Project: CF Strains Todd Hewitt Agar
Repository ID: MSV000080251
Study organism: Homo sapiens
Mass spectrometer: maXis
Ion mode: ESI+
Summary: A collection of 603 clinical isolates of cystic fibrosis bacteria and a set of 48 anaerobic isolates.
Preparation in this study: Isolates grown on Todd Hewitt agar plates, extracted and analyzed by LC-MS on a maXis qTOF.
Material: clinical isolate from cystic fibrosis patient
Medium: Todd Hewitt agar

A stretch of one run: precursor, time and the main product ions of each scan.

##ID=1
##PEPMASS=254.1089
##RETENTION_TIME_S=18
ProductMz	Rel. Int.
50.9044	2
80.0350	3
90.9821	3
96.0586	7
98.0403	26
98.0658	4
99.0455	3
105.0513	3
106.0438	3
110.0454	4
112.0554	2
117.9694	3
118.0612	4
121.0591	3
122.0724	11
123.0334	7
125.0452	50
126.0472	3
132.0585	3
140.0395	29
141.0439	7
142.0585	2
144.0532	2
150.0611	2
153.0324	4
154.0423	4
164.0822	3
166.0974	4
167.0559	3
167.0830	40
168.0855	3
193.0560	3
194.0881	12
194.9846	2
195.0722	100
196.0734	16
$$$$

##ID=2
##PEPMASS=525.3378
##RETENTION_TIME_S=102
ProductMz	Rel. Int.
126.0517	12
129.1099	12
147.1149	13
157.1319	13
167.9266	14
181.1155	19
184.1458	15
185.1002	14
199.0796	15
209.0981	13
211.1238	15
217.1205	20
218.0132	13
226.1538	18
244.1610	13
289.0774	13
293.1918	14
301.1385	13
302.1536	17
332.1958	16
340.1267	12
341.2168	100
342.2285	30
357.0727	19
369.1486	13
370.1118	13
373.1161	15
378.1595	14
379.1808	18
431.0041	15
439.2185	14
456.2834	13
522.2677	29
523.1891	14
523.2502	16
525.3353	28
$$$$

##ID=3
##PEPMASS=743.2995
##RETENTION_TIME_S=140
ProductMz	Rel. Int.
126.0558	25
129.8586	9
138.0508	18
159.0966	10
168.0639	36
168.0886	12
169.1292	8
173.1314	17
186.0749	8
204.1092	10
205.0988	9
210.0737	14
222.1064	8
228.0874	70
229.0889	17
230.0901	9
230.1142	8
262.0811	8
268.0980	12
301.1489	10
318.1166	100
319.1184	14
333.0841	9
392.0784	8
450.9825	10
464.5157	11
513.2278	9
516.2496	10
521.1998	20
523.1978	8
539.2040	18
632.0610	8
633.0309	10
638.3387	11
690.5914	9
741.3174	11
$$$$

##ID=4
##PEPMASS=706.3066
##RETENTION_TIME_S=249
ProductMz	Rel. Int.
110.0787	13
116.0763	16
184.0728	17
198.0849	14
212.1048	16
215.1536	17
217.0851	22
229.1525	86
244.1257	27
263.1414	25
286.1777	18
331.1633	23
341.1778	17
341.2052	14
344.1835	14
348.1265	14
376.1945	18
393.1784	20
403.1570	14
428.2147	21
429.2447	16
430.2084	26
431.7758	20
440.2496	42
487.2065	16
527.2830	22
534.2206	17
538.2817	14
558.2943	14
594.3133	14
617.8276	14
684.7781	19
702.4328	14
703.3240	17
704.3891	23
706.3044	100
$$$$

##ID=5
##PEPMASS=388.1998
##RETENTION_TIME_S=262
ProductMz	Rel. Int.
84.0469	34
110.0686	35
120.0791	64
139.1064	36
139.8648	40
148.0619	36
163.0934	34
169.1339	60
194.0901	100
215.1349	34
217.1308	35
218.1516	43
224.1051	36
227.1448	54
241.0956	36
252.9266	36
261.1459	34
287.1478	35
291.1400	38
310.0666	34
320.1500	64
324.6526	44
341.1400	39
346.6753	43
347.1696	46
353.1516	38
362.1663	33
368.6737	70
369.1646	38
369.6728	43
372.2342	40
385.1719	41
386.1780	67
$$$$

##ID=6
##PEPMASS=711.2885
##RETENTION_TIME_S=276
ProductMz	Rel. Int.
145.0390	11
146.8568	10
199.1511	9
201.0833	10
205.0591	10
210.0649	10
213.0544	10
227.0666	26
227.1068	13
229.0838	10
243.1120	10
244.0892	13
245.0765	13
323.0174	9
323.1138	11
326.1163	13
332.1715	10
342.1295	19
344.1244	100
345.1269	32
360.1313	12
365.1571	11
369.1602	11
369.4161	9
397.1748	12
467.1330	9
496.2332	23
505.1234	9
537.5939	9
573.1677	12
583.2279	22
584.2375	10
609.2346	14
617.2371	10
633.2613	9
709.2745	15
$$$$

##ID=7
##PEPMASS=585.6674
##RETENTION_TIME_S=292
ProductMz	Rel. Int.
61.0034	14
110.0853	12
113.1093	12
116.0760	13
129.1214	11
132.1047	18
136.0751	12
142.1047	12
155.1246	11
200.1377	100
201.1444	14
216.1216	11
217.1075	11
218.1157	11
222.1274	11
227.1777	11
228.1335	13
245.1250	11
279.1684	15
283.1631	11
312.1914	11
324.9213	11
344.1876	11
359.7039	13
374.2197	14
376.2143	14
391.2348	17
395.2660	11
454.2567	14
458.7632	11
473.2795	43
474.2817	16
521.3352	13
555.3381	11
562.9910	14
567.3246	12
$$$$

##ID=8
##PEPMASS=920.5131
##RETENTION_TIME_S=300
ProductMz	Rel. Int.
116.0712	18
120.0868	19
166.0788	23
183.1652	25
231.1225	18
245.1152	26
313.0943	26
342.1831	17
344.1798	36
360.1866	27
438.2817	18
455.2649	27
473.2737	100
474.2824	36
481.2054	20
491.2589	18
492.2550	17
502.8105	23
508.2545	17
513.3359	22
535.3115	18
585.3148	17
594.3140	17
601.3521	20
615.2863	21
620.3558	18
631.0219	18
647.4518	17
681.3757	19
684.4980	19
700.5580	18
708.2717	19
806.0699	24
828.9698	20
863.5443	17
889.9254	19
$$$$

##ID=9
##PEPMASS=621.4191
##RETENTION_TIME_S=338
ProductMz	Rel. Int.
129.0989	17
133.9685	10
151.0131	15
169.0185	12
172.1027	12
202.1123	10
206.0626	10
250.0579	9
273.2069	12
285.1673	14
291.0892	10
292.1144	9
298.8564	9
306.0751	13
306.9661	11
345.9707	10
364.9904	10
386.1737	14
387.0805	9
399.1053	10
416.0527	10
419.9259	10
439.3612	13
456.0127	10
460.9247	12
466.1034	9
466.4640	9
515.2394	14
523.2618	9
539.0632	12
543.0815	13
553.2418	12
555.9430	9
599.4926	10
610.8085	9
621.4187	100
$$$$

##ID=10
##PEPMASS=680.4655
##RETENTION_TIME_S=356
ProductMz	Rel. Int.
117.8926	28
157.0924	24
169.0211	24
198.8893	19
199.1109	22
199.1782	20
204.0642	29
249.1001	25
254.1137	19
271.1440	24
288.9463	17
301.0185	20
319.0998	27
355.0104	20
385.9237	25
388.6779	29
392.4494	29
408.8865	18
418.9163	27
419.7467	25
431.4675	32
437.0434	23
459.0062	18
512.9047	30
513.0623	18
515.0545	21
524.5177	34
530.9889	19
546.9428	32
560.6683	32
569.0403	17
573.1973	24
587.0007	19
617.0740	24
634.5988	20
680.4672	100
$$$$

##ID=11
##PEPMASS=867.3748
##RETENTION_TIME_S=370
ProductMz	Rel. Int.
437.1936	3
453.1670	100
454.1700	30
455.1707	11
$$$$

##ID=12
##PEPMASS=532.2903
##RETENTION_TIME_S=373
ProductMz	Rel. Int.
100.0760	13
104.1294	10
107.0835	13
111.0443	14
115.0920	15
116.0722	13
117.0711	12
118.0880	22
119.0865	19
120.0995	11
121.0797	12
124.0374	14
136.0838	11
182.9765	12
192.0488	10
228.9660	11
243.0307	13
244.9186	13
261.9839	12
303.1228	11
307.0621	10
308.8867	10
309.9672	10
335.1835	10
340.7127	13
343.4224	11
355.0012	10
363.4142	10
386.9496	12
419.8546	10
437.1902	100
437.6558	15
438.1961	59
439.1963	39
440.2012	12
461.2000	10
$$$$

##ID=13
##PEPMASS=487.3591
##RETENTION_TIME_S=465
ProductMz	Rel. Int.
87.0602	13
144.0972	10
150.9736	8
162.0488	9
164.9184	6
175.0355	12
194.9943	12
203.1050	10
226.9346	8
245.0560	7
245.2241	9
254.9757	6
257.0878	12
261.0650	11
265.9636	7
269.1306	13
273.1733	12
299.0378	9
304.0778	10
316.0876	8
335.0500	9
340.9373	9
363.6842	11
375.0616	9
399.7637	11
427.2031	7
428.2309	9
487.3619	100
$$$$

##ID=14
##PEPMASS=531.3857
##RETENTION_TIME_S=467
ProductMz	Rel. Int.
169.9137	8
190.0410	8
200.9297	9
208.0075	4
227.0249	6
240.1304	7
262.9286	9
293.8700	5
308.6748	6
311.2613	12
329.2318	7
334.1520	9
337.0217	5
343.0481	7
343.2175	5
347.1694	7
356.0559	5
359.4399	7
365.0053	7
374.9853	8
381.0805	11
394.0654	7
403.0107	12
414.2013	7
427.0478	5
427.2285	11
429.2237	10
454.3032	4
458.9590	8
459.1378	4
491.2485	9
517.3213	8
531.3894	100
$$$$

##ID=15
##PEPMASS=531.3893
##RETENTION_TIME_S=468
ProductMz	Rel. Int.
102.0932	16
105.0774	16
109.0637	11
120.0022	15
138.9074	6
145.0466	8
149.0385	13
171.0768	9
176.0897	8
176.9957	8
228.9312	9
241.0311	9
245.1315	14
280.1010	9
293.2437	8
335.2218	10
375.2438	14
406.9515	10
410.8265	12
424.3291	14
429.2285	12
438.1415	8
451.2878	10
457.0027	7
459.2024	6
465.3701	10
467.6672	8
471.2379	14
475.2684	12
481.2896	13
514.3558	8
531.3847	100
$$$$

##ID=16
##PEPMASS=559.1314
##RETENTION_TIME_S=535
ProductMz	Rel. Int.
87.0473	11
132.9830	14
156.1318	11
172.0502	13
175.1382	11
198.1243	11
216.9315	13
220.9702	14
224.0690	10
226.0642	11
246.9641	10
269.1178	11
281.2593	12
283.0424	10
285.0123	18
299.1755	12
302.2131	15
354.8712	12
356.0593	11
357.0686	13
358.0614	10
359.2549	10
372.2413	10
372.9896	9
378.2254	9
414.8768	13
451.1642	12
470.1843	11
479.2321	12
500.3130	10
502.4095	12
502.8641	13
538.3608	16
556.3545	11
557.5085	10
559.1291	100
$$$$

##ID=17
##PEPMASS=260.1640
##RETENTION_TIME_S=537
ProductMz	Rel. Int.
91.0580	16
116.9491	8
119.9564	10
128.0462	9
130.0674	5
133.0531	15
146.0600	34
147.0690	52
148.0722	13
162.1024	10
170.0642	9
175.0640	100
175.1280	10
176.0641	11
177.0723	11
188.0704	32
189.0640	9
189.0827	16
199.0576	10
200.0236	6
200.1079	10
202.0869	14
215.1292	10
257.0789	9
260.1671	72
$$$$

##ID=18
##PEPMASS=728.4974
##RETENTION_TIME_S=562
ProductMz	Rel. Int.
89.0620	11
175.1317	25
186.1246	22
214.1301	13
219.1216	9
235.1293	8
242.8520	8
244.8543	8
273.1969	8
285.8120	8
292.2128	15
329.2572	12
357.8062	13
374.9815	9
384.0356	9
413.2674	9
415.1973	12
424.3245	9
429.2773	9
436.2248	8
443.2112	9
456.8279	9
516.6616	8
551.4661	12
554.9635	8
566.6478	11
570.0078	10
578.9941	11
591.5301	17
613.3459	9
679.4634	8
685.4349	100
686.4390	62
687.4349	20
688.4346	11
728.4980	20
$$$$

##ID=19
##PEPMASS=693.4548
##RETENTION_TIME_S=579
ProductMz	Rel. Int.
90.9764	9
109.1072	9
110.1499	7
111.1201	8
115.0819	11
173.1578	9
184.0679	6
209.0783	6
211.0959	8
211.1299	11
227.1298	8
227.1567	8
248.2222	6
260.0675	9
284.8113	10
285.8221	8
327.1539	7
364.2917	6
391.3118	7
398.1286	7
415.2823	7
437.2117	28
483.3696	9
485.3008	7
505.3507	19
507.3100	8
507.3582	7
523.4828	7
550.4767	9
573.3395	9
603.4070	7
691.2560	7
691.4324	7
691.4784	10
691.4938	6
693.4547	100
$$$$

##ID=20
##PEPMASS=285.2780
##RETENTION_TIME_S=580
ProductMz	Rel. Int.
116.9724	15
118.0628	12
120.0802	10
127.8255	15
133.0517	11
146.0596	18
147.0686	31
161.0558	11
167.0699	10
172.0762	9
173.9012	16
174.0559	9
174.0874	12
174.9014	10
175.0608	83
176.0364	15
176.0707	11
186.0037	15
186.0522	100
186.8152	12
188.0705	46
189.0964	9
200.0760	9
201.0772	8
217.0603	8
258.1823	6
$$$$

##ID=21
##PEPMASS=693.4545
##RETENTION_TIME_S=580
ProductMz	Rel. Int.
95.0849	8
132.0995	7
171.0997	8
211.0943	9
227.1354	8
227.2103	9
230.9441	9
242.2819	8
265.1473	8
279.2391	11
284.8071	7
310.2830	7
371.1565	7
403.3171	8
418.4637	11
437.2143	10
438.2236	8
443.2690	8
469.3783	7
483.3690	19
496.2923	7
499.2772	10
505.3652	15
506.3527	7
521.4114	8
523.4879	8
537.4246	8
550.5131	7
551.4915	7
552.5095	9
567.3330	7
689.5241	8
690.4084	8
691.4435	12
691.5039	16
693.4568	100
$$$$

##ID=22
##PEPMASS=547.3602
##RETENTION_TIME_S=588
ProductMz	Rel. Int.
116.0542	8
149.0285	10
150.0227	9
153.1088	13
157.0828	100
158.0886	11
159.0943	10
159.1444	12
171.0116	8
176.0683	8
184.8941	7
186.9759	6
221.1448	9
243.9436	9
254.2244	13
256.2602	8
301.1400	20
321.1411	8
337.9602	13
370.7971	9
379.2123	10
404.3444	8
413.2695	58
414.2672	31
415.2599	6
417.2087	9
417.2980	7
419.2251	9
427.1422	8
469.0173	10
482.3492	6
489.3733	7
529.3771	8
545.2568	10
545.3890	14
545.4018	10
$$$$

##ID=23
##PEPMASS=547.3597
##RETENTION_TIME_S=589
ProductMz	Rel. Int.
61.0483	7
93.0279	7
130.9073	8
146.9173	8
149.0162	11
157.0836	100
158.0896	10
159.0866	9
189.0117	8
214.1182	10
248.2031	7
252.8693	8
260.1570	8
262.8702	8
270.0872	9
282.2937	11
301.1471	9
304.2409	6
336.7987	5
364.8986	7
367.9733	7
371.1643	9
392.1533	9
402.1922	6
413.2664	68
414.2721	18
414.9578	10
416.2992	7
416.7090	6
417.1393	8
417.2286	10
418.2403	6
545.3084	8
545.3421	11
545.3900	7
$$$$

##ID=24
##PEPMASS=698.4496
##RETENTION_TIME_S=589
ProductMz	Rel. Int.
87.0436	59
107.9700	19
117.0951	14
138.8602	15
142.9447	15
159.1342	14
184.8858	15
200.1193	17
203.1023	17
203.1289	34
206.1393	18
229.1430	20
231.1558	13
250.0732	14
261.1636	17
264.0027	15
269.8586	16
288.1859	16
304.1837	15
307.8403	15
308.9644	15
310.8437	15
316.7017	23
341.8962	17
391.8424	14
401.2360	13
413.2666	50
414.2745	25
415.2765	17
532.9089	14
533.2577	17
617.5073	15
628.4330	14
695.9750	19
696.4867	17
698.4424	100
$$$$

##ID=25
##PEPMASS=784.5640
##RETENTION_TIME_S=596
ProductMz	Rel. Int.
87.0456	13
117.0895	49
134.0926	14
139.0829	12
157.0988	16
157.1245	17
175.1330	13
186.1260	100
195.0031	23
215.1488	14
233.1727	20
244.1671	32
245.1746	18
253.1035	11
258.1570	13
273.1829	25
281.2094	11
291.2128	16
296.1917	16
302.1953	12
313.1995	17
331.2258	14
337.1456	11
345.2200	11
349.2763	11
389.2419	13
389.2851	16
411.7570	14
551.4096	12
620.6139	14
630.4732	13
649.8978	12
691.5536	14
780.4833	13
782.0898	13
783.0240	13
$$$$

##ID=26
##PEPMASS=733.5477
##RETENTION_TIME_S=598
ProductMz	Rel. Int.
86.9011	11
87.0438	12
135.1146	13
156.9579	10
176.0712	10
189.1215	12
195.0033	11
200.1192	12
206.1455	13
234.9772	13
257.9180	12
353.3084	16
359.2180	10
363.0259	11
371.0771	11
383.2417	13
389.2622	11
398.9744	11
409.2163	11
424.8164	10
431.7154	10
452.3398	10
487.3268	10
500.3453	12
532.6991	10
547.3196	12
591.5403	47
592.5338	15
593.6130	10
616.9853	10
617.4001	10
620.3080	11
679.4693	11
689.4340	18
731.9906	10
733.5462	100
$$$$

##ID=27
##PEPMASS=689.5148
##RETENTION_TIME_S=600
ProductMz	Rel. Int.
88.0479	16
99.0824	14
107.9720	15
117.0950	14
120.9903	13
131.0665	13
176.0363	14
177.0559	16
182.8989	11
190.8983	12
193.0450	14
207.0592	11
255.1567	11
282.2835	10
319.1842	10
375.9360	11
386.3094	11
389.3434	11
403.2292	12
422.1806	10
439.1642	10
446.7202	11
451.0625	10
485.3394	12
551.4949	19
585.4974	11
591.3708	10
601.3957	10
628.9908	11
632.4454	16
634.9778	10
685.4217	14
686.5049	10
687.4418	12
687.5530	11
689.5170	100
$$$$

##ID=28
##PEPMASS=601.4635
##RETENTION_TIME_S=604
ProductMz	Rel. Int.
87.0435	8
96.0449	7
120.0017	7
125.0937	10
146.9990	11
157.1192	9
172.1230	8
176.0600	7
201.0927	7
210.0591	6
251.0389	9
274.8580	8
275.9698	8
303.1701	7
311.0922	7
327.2106	7
338.1129	7
347.0649	7
351.9781	9
356.9446	8
357.1475	6
361.7379	7
375.2462	7
388.9196	8
430.9666	9
455.3789	10
457.3282	8
469.0405	7
471.3525	7
474.2963	7
477.4793	7
534.0607	8
541.3670	7
545.1990	9
582.4753	11
601.4650	100
$$$$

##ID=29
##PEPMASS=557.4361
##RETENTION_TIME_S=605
ProductMz	Rel. Int.
87.0452	20
162.0486	15
172.0290	7
184.8909	9
185.8841	13
191.0062	11
269.0715	10
270.2369	10
273.2583	8
284.3308	11
285.8143	8
298.2952	8
299.2539	13
301.1552	7
301.2000	9
306.8742	10
311.2846	7
335.3366	12
341.2709	12
352.8734	9
371.1597	8
420.3397	12
428.2796	10
430.1370	9
461.3838	10
468.4003	8
496.8141	7
506.1716	9
515.3230	8
520.3443	8
523.5370	10
554.5011	7
554.8397	10
554.8787	10
555.3992	10
557.4368	100
$$$$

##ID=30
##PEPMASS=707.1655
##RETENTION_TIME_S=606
ProductMz	Rel. Int.
107.9677	10
176.0651	10
195.1301	9
198.9698	8
225.0396	9
230.1710	8
267.0049	12
273.1992	11
282.1194	8
282.8344	10
303.0140	8
327.2858	12
345.1599	8
355.0819	12
355.1250	8
356.0647	18
357.0623	10
361.0120	8
362.0363	9
405.3670	9
429.0781	11
474.3261	11
521.0020	9
547.6799	9
551.3520	12
560.6047	9
565.4916	8
574.6997	8
606.5391	9
665.4703	9
670.9430	12
686.5004	8
703.4345	9
705.4195	9
705.4786	8
707.1678	100
$$$$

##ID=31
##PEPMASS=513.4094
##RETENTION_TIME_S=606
ProductMz	Rel. Int.
132.1064	8
133.0836	8
135.1140	6
140.9714	5
145.8995	5
146.0820	8
157.1216	6
184.8892	7
190.8963	5
199.8765	6
200.8699	13
200.9741	6
209.1897	7
217.7458	7
220.0959	5
240.1573	5
244.8347	7
252.8751	5
257.2729	6
268.8205	7
283.2559	6
283.2859	7
284.8774	5
285.8076	9
286.8066	5
333.0036	5
343.1754	5
353.2283	6
354.8029	7
371.1980	8
447.0304	5
458.2890	5
500.0139	8
510.8157	6
511.3654	13
513.4100	100
$$$$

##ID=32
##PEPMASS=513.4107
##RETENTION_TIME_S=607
ProductMz	Rel. Int.
102.0868	5
107.0855	3
109.1027	4
134.0233	3
140.1090	4
151.8639	4
162.9077	4
184.8882	4
192.9648	5
217.1099	3
235.1256	4
256.2596	4
256.2850	5
277.9647	3
283.2610	5
286.2382	5
289.1007	4
318.7827	4
343.1430	4
345.1692	4
355.8600	5
361.7908	4
371.1657	4
383.3220	5
394.3407	4
444.8102	3
457.2899	4
458.8215	4
460.4154	5
471.7712	3
473.3788	3
475.2881	4
479.2619	4
500.3748	5
511.3869	5
513.4123	100
$$$$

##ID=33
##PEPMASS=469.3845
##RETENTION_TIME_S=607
ProductMz	Rel. Int.
132.1086	7
162.9052	7
176.0679	5
184.8909	7
185.9060	6
186.0307	5
198.9625	6
200.9602	8
205.0786	5
210.1138	7
234.2029	4
235.1683	6
242.9536	6
243.1736	5
270.0378	6
274.2453	8
287.1740	6
316.0980	5
355.0804	11
395.2175	6
407.2346	7
412.2565	6
427.2932	11
429.3091	5
434.3240	5
435.0535	7
466.5482	5
467.2011	4
467.5450	6
469.3844	100
$$$$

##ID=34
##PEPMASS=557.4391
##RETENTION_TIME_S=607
ProductMz	Rel. Int.
87.0416	8
162.0512	8
162.9965	7
178.1101	9
206.8960	8
215.0323	10
248.1620	8
257.1577	12
269.1044	13
283.1691	10
283.2561	9
291.0683	9
304.2891	8
305.1670	11
307.3413	10
329.2346	9
342.8411	12
355.2003	11
369.2628	8
372.2485	9
383.2091	10
395.9925	7
425.1714	7
434.7840	9
441.3120	8
459.2900	9
497.2884	11
515.3174	13
523.3146	8
553.4129	11
554.3580	10
555.2360	8
555.2758	13
555.3762	11
555.6224	11
557.4384	100
$$$$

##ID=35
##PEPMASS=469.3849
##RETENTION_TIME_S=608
ProductMz	Rel. Int.
160.9170	3
175.0354	5
176.0694	5
184.8829	4
190.8993	4
195.8029	6
198.9644	6
215.1373	6
235.0891	6
254.2443	6
263.2375	4
284.8073	4
311.0904	5
337.0976	4
338.3360	3
343.1357	4
346.2359	4
346.8058	4
353.2511	4
358.9870	6
371.9495	4
389.2805	4
394.8225	4
401.1718	5
403.4207	3
411.0023	5
422.3479	6
427.2851	4
427.3221	4
428.2020	3
434.2827	5
452.6850	6
466.1577	5
466.5570	4
467.2056	4
469.3860	100
$$$$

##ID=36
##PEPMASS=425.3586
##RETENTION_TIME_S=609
ProductMz	Rel. Int.
121.0996	10
137.9526	10
143.1014	16
157.1591	13
163.1514	10
168.0708	12
219.0975	8
241.2370	12
245.0995	6
249.0805	13
254.2429	10
281.2223	9
324.2042	6
330.0612	12
344.2524	15
385.1783	8
423.2185	11
423.3606	12
425.3568	100
$$$$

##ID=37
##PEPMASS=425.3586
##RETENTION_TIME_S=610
ProductMz	Rel. Int.
95.0945	10
121.8532	9
157.8151	8
163.1487	4
210.0503	5
213.0196	6
218.8325	9
221.0702	5
224.9920	6
227.1230	4
237.1110	5
239.1356	8
252.8815	8
258.0286	7
275.2007	6
282.2865	4
296.2149	5
297.2182	5
299.2471	6
301.1552	8
302.9968	7
308.1956	7
323.1417	4
326.1971	7
352.2390	5
390.2181	7
403.1927	4
423.1649	7
423.2999	5
423.7908	8
425.3608	100
$$$$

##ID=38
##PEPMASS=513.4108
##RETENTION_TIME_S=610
ProductMz	Rel. Int.
111.1177	10
112.9250	10
157.0917	10
175.0695	11
176.0625	11
181.9455	10
195.0635	12
198.8689	10
214.0829	11
216.9223	10
226.8745	10
228.2389	12
254.2478	12
256.2632	12
260.1629	9
280.0698	12
283.2626	27
284.8138	9
303.2979	11
313.3083	9
314.1922	10
318.7968	9
323.9463	19
336.7922	10
371.2019	13
379.7920	12
381.7976	9
386.2815	15
429.2182	10
447.4257	13
465.5180	11
475.9642	9
486.1405	12
495.2558	11
501.4019	10
513.4107	100
$$$$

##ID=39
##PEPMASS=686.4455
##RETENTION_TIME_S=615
ProductMz	Rel. Int.
87.0457	43
99.0827	38
132.1068	41
175.1319	47
177.1305	55
185.1242	54
188.9084	39
190.9109	47
196.8704	46
200.1164	40
203.1254	42
214.1391	47
215.1458	53
216.1832	47
221.9559	51
233.1736	37
238.1478	39
273.1774	49
287.6974	39
306.0822	44
307.6841	39
316.2017	58
319.2045	43
326.1519	49
390.3023	37
429.2819	41
457.2746	44
507.8346	42
572.6502	39
576.8489	37
627.1942	45
663.4442	42
683.4316	62
684.4561	44
684.4919	43
686.4506	100
$$$$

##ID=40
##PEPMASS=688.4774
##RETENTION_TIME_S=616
ProductMz	Rel. Int.
99.0805	12
108.0837	12
116.0884	13
118.0975	14
157.1170	12
177.1169	17
200.1385	13
216.1417	16
221.1298	13
233.1777	13
251.0842	14
261.2194	13
276.1056	13
324.1614	15
379.2468	12
461.2739	12
516.3360	16
523.4791	13
525.2682	12
528.5262	14
545.9984	11
547.6998	11
550.7980	12
618.6738	13
626.4362	13
628.4639	28
629.4463	20
631.4416	13
642.3986	12
644.3398	12
680.2401	12
681.3397	18
685.4409	29
686.1427	14
686.4400	36
688.4725	100
$$$$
